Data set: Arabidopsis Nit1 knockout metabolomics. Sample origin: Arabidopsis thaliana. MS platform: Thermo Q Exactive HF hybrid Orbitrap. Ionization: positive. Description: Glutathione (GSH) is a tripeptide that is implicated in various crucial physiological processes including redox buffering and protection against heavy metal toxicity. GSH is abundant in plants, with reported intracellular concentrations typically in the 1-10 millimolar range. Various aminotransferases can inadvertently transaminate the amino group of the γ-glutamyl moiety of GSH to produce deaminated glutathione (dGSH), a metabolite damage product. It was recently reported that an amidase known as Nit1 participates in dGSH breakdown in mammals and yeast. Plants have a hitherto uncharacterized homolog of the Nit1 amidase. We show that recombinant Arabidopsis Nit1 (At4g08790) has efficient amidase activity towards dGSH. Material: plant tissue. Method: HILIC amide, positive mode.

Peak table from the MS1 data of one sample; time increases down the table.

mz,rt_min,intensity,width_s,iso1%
107.0857,1.37,1.2e6,1,-
204.1057,1.37,1.2e6,2,-
219.0767,1.37,1.1e6,2,-
210.1103,1.37,1.0e6,1,-
400.1071,1.37,8.3e5,1,-
384.1116,1.37,7.3e5,1,-
334.0925,1.37,7.1e5,2,-
96.0445,1.37,7.0e5,1,-
176.0707,1.37,6.3e5,2,-
135.0805,1.37,5.9e5,2,-
178.0357,1.37,5.8e5,7,-
80.7792,1.37,2.9e6,1,-
351.1549,1.37,2.6e6,2,-
190.0976,1.37,2.5e6,2,-
97.0397,1.37,2.1e6,2,-
118.0653,1.37,2.0e6,7,-
328.0794,1.37,1.8e6,2,-
182.0814,1.37,1.5e6,2,-
76.5226,1.37,1.5e6,1,-
137.0599,1.37,1.4e6,2,-
468.1771,1.37,1.2e6,2,-
333.1337,1.37,1.2e6,2,-
76.5240,1.37,1.1e6,1,-
583.2556,1.37,1.1e6,1,-
155.0605,1.37,7.9e5,2,-
294.0291,1.37,7.5e5,1,-
303.1233,1.37,7.5e5,2,-
335.1002,1.38,3.0e6,2,-
86.0601,1.38,2.9e6,1,-
320.1400,1.38,1.2e6,2,-
84.0268,1.38,8.3e5,3,-
452.1379,1.38,7.9e5,2,-
219.0589,1.39,3.3e6,2,11
148.0251,1.39,3.2e6,2,-
156.1021,1.39,3.1e6,2,-
358.0900,1.39,2.6e6,2,18
381.1660,1.39,2.2e6,2,-
174.1127,1.39,1.5e6,2,-
84.0252,1.39,1.2e6,4,-
321.1488,1.39,1.1e6,1,-
128.1071,1.39,8.7e5,2,-
88.2817,1.39,8.6e5,2,-
253.0645,1.39,7.5e5,2,-
139.0755,1.39,7.3e5,2,-
60.0447,1.39,1.6e6,2,-
234.1526,1.39,1.1e6,2,-
162.0585,1.40,3.3e6,2,-
194.0672,1.40,1.9e6,2,-
176.0744,1.40,1.1e6,2,-
104.0708,1.40,8.7e5,2,-
122.0966,1.40,8.6e5,40,-
212.1497,1.41,5.5e6,2,9
102.1279,1.41,4.9e6,15,-
386.1088,1.41,2.8e6,2,16
358.2230,1.41,1.0e6,2,21
118.0864,1.41,7.6e5,5,-
540.1802,1.41,6.8e5,2,-
189.0484,1.42,5.0e6,2,11
207.0658,1.42,3.6e6,3,12
130.0501,1.42,2.7e6,29,17
593.1873,1.42,2.5e6,2,32
130.1592,1.42,2.3e6,22,-
631.1433,1.42,2.2e6,3,31
207.0592,1.42,2.2e6,2,9
63.9070,1.42,1.4e6,2,-
84.0446,1.42,1.2e6,5,4
223.0540,1.42,1.1e6,2,-
147.0443,1.42,1.0e6,2,-
133.0861,1.42,9.6e5,2,-
279.0866,1.42,8.8e5,3,16
91.0544,1.42,8.4e5,2,-
127.0391,1.42,8.3e5,2,-
119.0493,1.42,7.6e5,2,-
615.1693,1.42,7.6e5,3,35
106.0500,1.42,7.5e5,27,-
124.0871,1.42,7.1e5,53,-
175.0392,1.42,6.5e5,2,-
225.0760,1.42,6.3e5,2,-
177.1124,1.42,5.7e5,2,-
377.1574,1.42,3.4e6,3,13
88.0759,1.44,3.6e6,11,-
283.1756,1.44,1.4e6,3,14
118.0653,1.45,1.7e6,4,-
401.1383,1.45,8.3e5,3,17
344.2284,1.46,4.8e6,3,15
384.1117,1.46,7.5e5,3,22
89.0599,1.47,2.0e6,1,-
72.0445,1.47,9.6e5,3,-
189.0527,1.48,1.6e6,3,-
133.0861,1.48,1.3e6,3,-
279.1378,1.48,1.2e6,4,12
149.0745,1.48,8.4e5,4,-
173.0787,1.48,7.5e5,3,-
88.0759,1.48,4.1e6,5,-
89.0599,1.48,2.1e6,2,-
266.1503,1.48,1.8e6,5,15
214.1017,1.48,6.0e5,6,-
214.0994,1.48,5.7e5,3,-
162.0551,1.49,2.4e6,4,11
163.1331,1.49,2.3e6,34,-
